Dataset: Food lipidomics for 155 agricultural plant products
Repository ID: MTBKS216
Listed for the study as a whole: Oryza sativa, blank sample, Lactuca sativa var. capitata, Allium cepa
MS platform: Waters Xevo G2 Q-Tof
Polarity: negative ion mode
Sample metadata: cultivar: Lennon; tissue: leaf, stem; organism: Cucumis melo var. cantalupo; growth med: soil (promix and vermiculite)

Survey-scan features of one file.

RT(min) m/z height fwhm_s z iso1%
1.35 474.2653 6.8e2 4 - -
1.36 562.3144 4.2e2 4 - -
1.36 134.0381 3.0e2 1 - -
1.36 106.0397 2.2e2 2 - -
1.37 318.7229 3.6e2 2 - -
1.37 164.8379 3.0e2 2 - -
1.37 125.8747 3.1e2 2 - -
1.37 324.7164 2.1e2 4 - -
1.38 263.8894 4.0e2 1 - -
1.38 187.8614 3.2e2 5 - -
1.38 769.1639 2.1e2 4 - -
1.38 160.8439 3.8e2 3 - -
1.39 144.8808 2.6e2 4 - -
1.39 303.9390 4.2e2 3 - -
1.39 322.7189 2.6e2 3 - -
1.39 772.1760 2.7e2 2 - -
1.40 257.8202 6.2e2 4 - -
1.40 243.9059 4.8e2 2 - -
1.40 693.4529 3.5e2 2 - -
1.42 199.8049 5.0e2 2 - -
1.42 106.0414 2.7e2 2 - -
1.42 142.8837 2.0e2 9 - -
1.42 305.9345 3.9e2 3 - -
1.43 341.9183 2.6e2 2 - -
1.44 136.0526 2.0e2 4 - -
1.44 124.0514 2.0e2 3 - -
1.44 261.8947 4.0e2 3 - -
1.44 693.4443 2.0e2 1 - -
1.46 474.2600 5.3e2 5 - -
1.46 137.0104 3.7e2 3 - -
1.46 671.4592 2.4e2 3 - -
1.47 320.7189 2.8e2 2 - -
1.47 562.3175 2.7e2 4 - -
1.48 669.4505 6.0e2 2 - -
1.48 119.0192 1.9e2 2 - -
1.49 295.2252 4.3e2 4 - -
1.49 339.9141 3.9e2 2 - -
1.49 303.9400 1.9e2 1 - -
1.50 263.8905 2.5e2 2 - -
1.51 771.1817 2.8e2 2 1 61
1.51 320.7135 3.5e2 2 - -
1.52 243.8993 2.8e2 2 - -
1.52 513.3059 2.3e2 2 - -
1.52 324.7141 2.0e2 1 - -
1.52 299.1914 2.0e2 2 - -
1.53 158.9744 6.1e2 3 - -
1.53 199.8067 4.1e2 4 - -
1.53 320.7208 4.0e2 2 - -
1.53 669.4609 3.5e2 2 - -
1.54 322.7153 3.6e2 3 - -
1.54 107.0247 3.0e2 3 - -
1.55 116.9295 2.3e2 2 - -
1.56 257.8190 6.5e2 3 - -
1.56 931.4893 3.1e2 4 - -
1.56 513.3153 2.9e2 2 - -
1.56 220.8467 2.5e2 2 - -
1.56 106.0434 2.3e2 2 - -
1.57 261.8881 3.5e2 4 - -
1.57 299.8570 2.3e2 2 - -
1.57 121.0402 2.1e2 8 - -
1.57 210.9492 2.4e2 2 - -
1.57 217.8485 1.9e2 2 - -
1.58 144.9255 3.5e2 2 - -
1.58 691.4381 1.9e2 3 - -
1.59 670.4590 1.9e2 4 - -
1.59 170.8865 1.9e2 2 - -
1.60 257.8199 6.7e2 3 - -
1.60 320.7148 4.8e2 2 - -
1.60 263.8930 2.6e2 1 - -
1.60 158.9773 5.2e2 5 - -
1.60 671.4630 3.3e2 2 - -
1.60 144.8771 2.0e2 2 - -
1.61 299.8712 3.2e2 2 - -
1.61 666.0587 3.1e2 3 - -
1.61 322.7217 3.1e2 2 - -
1.62 564.3283 3.9e2 3 - -
1.62 1015.5249 2.0e2 2 - -
1.63 180.8406 4.7e2 2 - -
1.63 199.8066 4.4e2 6 - -
1.63 564.3350 3.1e2 4 - -
1.63 693.4445 2.6e2 3 - -
1.63 121.0374 2.1e2 2 - -
1.63 125.8757 1.9e2 2 - -
1.63 142.8829 2.9e2 2 - -
1.63 136.0524 2.1e2 2 - -
1.63 187.8621 1.9e2 5 - -
1.64 320.7184 2.9e2 2 - -
1.64 691.4317 2.0e2 1 - -
1.65 106.0403 2.3e2 2 - -
1.65 210.9502 2.2e2 2 - -
1.65 222.8427 2.0e2 2 - -
1.65 144.9217 4.5e2 2 - -
1.65 938.4482 2.3e2 3 - -
1.66 223.8375 2.1e2 2 - -
1.66 137.0082 2.9e2 6 - -
1.67 107.0262 2.1e2 4 - -
1.67 225.7965 2.0e2 5 - -
1.68 144.8802 2.8e2 3 - -
1.68 261.8965 3.8e2 3 - -
1.68 144.9260 3.0e2 3 - -
